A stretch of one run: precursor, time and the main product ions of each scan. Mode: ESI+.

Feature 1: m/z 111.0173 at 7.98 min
strong (>30%): 88.005 105.085 109.017
medium (5-30%): 108.890

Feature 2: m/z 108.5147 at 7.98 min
strong (>30%): 89.009

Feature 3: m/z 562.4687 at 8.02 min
strong (>30%): 87.043 115.072 162.881 165.124 235.243 261.164 262.251 263.230 276.888 283.261 284.812 290.208 311.311 323.286 324.299 364.228 496.457 497.448 498.785 508.455 514.462 515.471 533.353 544.455 544.490 549.428 559.384 559.519

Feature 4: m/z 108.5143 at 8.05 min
strong (>30%): 86.506 89.507 100.506 108.513
medium (5-30%): 106.745

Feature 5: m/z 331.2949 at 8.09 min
strong (>30%): 77.004 99.077 188.149 190.049 249.215 270.197 299.732 302.834 311.141 312.291 313.300 329.190
medium (5-30%): 117.069 275.256

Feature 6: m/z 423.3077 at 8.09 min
strong (>30%): 133.083 201.006 240.913 271.234 285.807 289.132 302.825 350.344 409.279

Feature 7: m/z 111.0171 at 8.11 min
strong (>30%): 84.946 107.014
medium (5-30%): 101.044

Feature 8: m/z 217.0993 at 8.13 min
strong (>30%): 217.104
medium (5-30%): 216.145

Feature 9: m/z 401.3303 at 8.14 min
strong (>30%): 121.097 136.118 145.093 149.130 155.147 161.130 164.119 184.888 201.159 203.143 203.182 248.242 266.905 277.133 299.258 309.198 359.823 383.335 384.345 384.381 387.858
medium (5-30%): 95.083 109.097 186.885 275.228 284.817 327.292 399.245

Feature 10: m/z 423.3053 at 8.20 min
strong (>30%): 382.158 421.327
medium (5-30%): 149.137 189.001 223.102 295.192 347.109 354.264

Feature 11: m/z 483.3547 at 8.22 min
strong (>30%): 173.114 481.360
medium (5-30%): 124.096 229.135 240.888 302.915 335.142 366.864 406.176 438.422 467.383 469.318 476.686 481.241 481.265

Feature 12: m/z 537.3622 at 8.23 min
strong (>30%): 133.070 176.095 217.116 251.126 266.172 281.145 402.214 460.792 535.387
medium (5-30%): 282.281 283.269 289.244 340.288 351.341 361.020 379.779 388.286 411.260 450.728 458.231 482.746 518.391 519.409 519.952 531.900

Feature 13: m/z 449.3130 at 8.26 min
strong (>30%): 197.115 224.874 266.243 282.816 315.264 374.701 384.810 393.305 429.373 447.288
medium (5-30%): 434.061

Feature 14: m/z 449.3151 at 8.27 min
strong (>30%): 274.254 353.319 380.744 381.763 389.815 429.777 431.381 431.810 442.693 447.297 447.385
medium (5-30%): 336.400

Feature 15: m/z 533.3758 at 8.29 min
strong (>30%): 215.071 226.106 227.074 233.163 304.192 337.767 341.290 371.277 396.220 410.356 421.244 470.761 484.764 521.373 528.795 530.385 530.902 531.398
medium (5-30%): 265.173 266.169 450.289 499.516 526.107 527.967

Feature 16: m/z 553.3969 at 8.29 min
strong (>30%): 553.405
medium (5-30%): 113.058 159.119 191.101 209.182 240.158 322.839 338.313 339.375 342.773 389.070 402.751 404.745 437.232 441.402 447.393 506.481 528.039 528.466 528.987 536.996 538.005 550.367 551.387
weak (<5%): 480.763

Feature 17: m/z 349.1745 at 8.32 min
strong (>30%): 260.150

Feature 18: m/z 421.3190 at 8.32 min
strong (>30%): 421.322
medium (5-30%): 113.095 144.992 162.136 184.887 250.851 254.818 284.806 300.878 309.233 320.840 361.273 382.768 384.713 419.361

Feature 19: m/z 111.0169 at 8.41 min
strong (>30%): 99.512
medium (5-30%): 108.513
weak (<5%): 100.637

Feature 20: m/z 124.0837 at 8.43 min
strong (>30%): 124.085
medium (5-30%): 123.090
weak (<5%): 123.122 124.155

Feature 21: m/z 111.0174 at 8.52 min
strong (>30%): 79.994 88.999 98.009

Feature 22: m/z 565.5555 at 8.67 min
strong (>30%): 282.276 310.308
medium (5-30%): 283.279 299.306 309.320 311.312 327.342 328.330
weak (<5%): 131.065 174.935 190.903 226.956 245.217 249.137 265.160 281.288 283.914 300.311 309.279 310.260 349.951 369.793 381.285 401.117 502.564 548.544 563.448 563.710

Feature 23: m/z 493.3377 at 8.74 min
strong (>30%): 327.251
medium (5-30%): 99.119 108.079 127.108 217.044 277.004 290.955 314.179 320.783 326.875 328.260 335.161 342.832 349.245 366.157 375.264 413.159 447.796 490.565 490.791 491.378
weak (<5%): 381.784 414.159 414.472

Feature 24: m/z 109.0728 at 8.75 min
strong (>30%): 109.074
medium (5-30%): 98.369

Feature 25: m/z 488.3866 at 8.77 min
strong (>30%): 327.249
medium (5-30%): 107.970 217.046 226.956 278.222 282.849 328.244 329.122 329.258 336.808 343.912 349.279 350.999 381.834 466.754 470.401
weak (<5%): 398.371 470.083 481.256

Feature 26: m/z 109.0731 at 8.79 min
strong (>30%): 109.076
medium (5-30%): 99.511

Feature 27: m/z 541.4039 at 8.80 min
strong (>30%): 99.081 107.070 133.083 141.160 170.206 177.111 179.130 198.183 242.883 269.249 283.165 373.212 395.226 479.255 499.273 522.446 539.409 539.450
medium (5-30%): 188.102 239.145 268.949 283.279 395.736 435.227 509.421 523.400 525.297 526.298

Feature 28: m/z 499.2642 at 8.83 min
strong (>30%): 117.090 177.109 180.866 254.138 294.948 302.836 303.823 340.210 347.788 351.194 351.697 370.794 438.070 476.302 497.270
medium (5-30%): 128.144 228.819 230.009 284.812 434.960 477.257 497.364

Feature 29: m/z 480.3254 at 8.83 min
strong (>30%): 85.106 99.115 113.129 133.079 166.090 169.192 197.233 225.253 253.043 264.881 273.172 287.199 324.881 329.199 348.278 363.192 365.181 367.143 377.219 394.216 397.071 413.338 419.326 424.286 437.231 438.232
medium (5-30%): 225.002 310.961

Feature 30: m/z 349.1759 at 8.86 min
strong (>30%): 349.181
medium (5-30%): 101.057 149.134 162.901 284.813
weak (<5%): 141.100 175.139 347.165

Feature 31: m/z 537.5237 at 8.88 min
strong (>30%): 282.277
medium (5-30%): 281.295 283.278 284.290 299.303
weak (<5%): 300.306

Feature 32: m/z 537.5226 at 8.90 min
strong (>30%): 282.277
medium (5-30%): 281.293 283.280 299.303
weak (<5%): 284.284 300.312 535.334

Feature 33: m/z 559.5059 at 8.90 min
strong (>30%): 113.132 160.912 183.031 188.079 222.071 244.071 279.219 284.820 295.690 297.272 309.280 352.799 369.880 372.112 377.165 405.161 447.277 458.376 461.204 464.361 484.338 508.441 516.837 523.686 541.252 556.891 557.196 557.394

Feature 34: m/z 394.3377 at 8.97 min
strong (>30%): 250.156 322.256
medium (5-30%): 80.948 172.986 226.950 282.216 315.338 323.253 337.284 349.261 350.299 361.145 370.909

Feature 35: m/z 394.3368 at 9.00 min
strong (>30%): 180.920 230.019 242.864 252.172 282.226 290.864 367.209 376.978
medium (5-30%): 226.947

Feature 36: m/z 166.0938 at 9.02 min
strong (>30%): 124.087 166.097
medium (5-30%): 107.962 148.089

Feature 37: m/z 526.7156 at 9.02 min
strong (>30%): 184.881 190.897 191.904 208.909 431.379
medium (5-30%): 90.977 192.891 231.925 249.166 297.084 355.187 438.145 484.728 487.773 522.413 523.340 523.408 524.543

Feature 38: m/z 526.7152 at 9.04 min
strong (>30%): 190.899 208.917
medium (5-30%): 105.072 133.084 192.908 261.914 312.929 341.215 345.192 346.812 360.022 439.350 459.396 465.316 476.275

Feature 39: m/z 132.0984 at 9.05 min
strong (>30%): 86.097 108.514 132.100
medium (5-30%): 100.514 109.513 110.276 111.023 119.520

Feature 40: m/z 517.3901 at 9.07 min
strong (>30%): 517.396
medium (5-30%): 151.093 153.112 188.904 190.898 217.087 315.133 326.961 392.081 408.304 408.764 482.685 486.714
weak (<5%): 153.168 290.824 392.455 499.278

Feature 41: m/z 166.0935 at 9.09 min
strong (>30%): 107.998 120.083 124.086 124.100 148.084

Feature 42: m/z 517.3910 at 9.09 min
strong (>30%): 112.069 158.967 190.897 206.870 259.089 267.234 290.825 290.962 308.836 312.198 315.178 349.407 350.977 384.836 456.756 515.356 515.420
medium (5-30%): 300.786 367.400 500.992 502.327

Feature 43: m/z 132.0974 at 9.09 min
strong (>30%): 86.095 92.004 106.012 119.961

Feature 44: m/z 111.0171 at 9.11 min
strong (>30%): 98.926 101.008
medium (5-30%): 100.029

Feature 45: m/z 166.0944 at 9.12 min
strong (>30%): 166.096
medium (5-30%): 120.078 124.086 148.088

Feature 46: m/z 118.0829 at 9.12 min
strong (>30%): 118.084
weak (<5%): 111.281

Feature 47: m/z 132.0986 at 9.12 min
strong (>30%): 86.094 115.964 132.100
medium (5-30%): 88.075 117.958

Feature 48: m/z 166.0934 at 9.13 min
strong (>30%): 124.086
medium (5-30%): 125.085 148.084

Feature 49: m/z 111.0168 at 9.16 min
strong (>30%): 84.053 98.009

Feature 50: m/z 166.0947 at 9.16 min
strong (>30%): 124.092 166.098
medium (5-30%): 108.046 111.055 140.083

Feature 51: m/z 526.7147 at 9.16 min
strong (>30%): 190.900
medium (5-30%): 142.941 189.091 208.910 209.909 210.930 232.949 259.182 264.138 272.163 334.133 354.296 361.219 392.790 462.774 463.956 479.996 524.810
weak (<5%): 337.285 395.325 508.384 510.475

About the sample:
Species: Homo sapiens
MS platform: maXis
Study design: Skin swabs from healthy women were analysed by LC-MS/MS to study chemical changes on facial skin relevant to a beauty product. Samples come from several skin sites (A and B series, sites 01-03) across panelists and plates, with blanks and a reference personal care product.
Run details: material: facial skin swab; extract: ethanol-water 1:1; method: C18 reverse phase, ESI positive, maXis; clinical group: healthy
Project: Shiseido skin samples
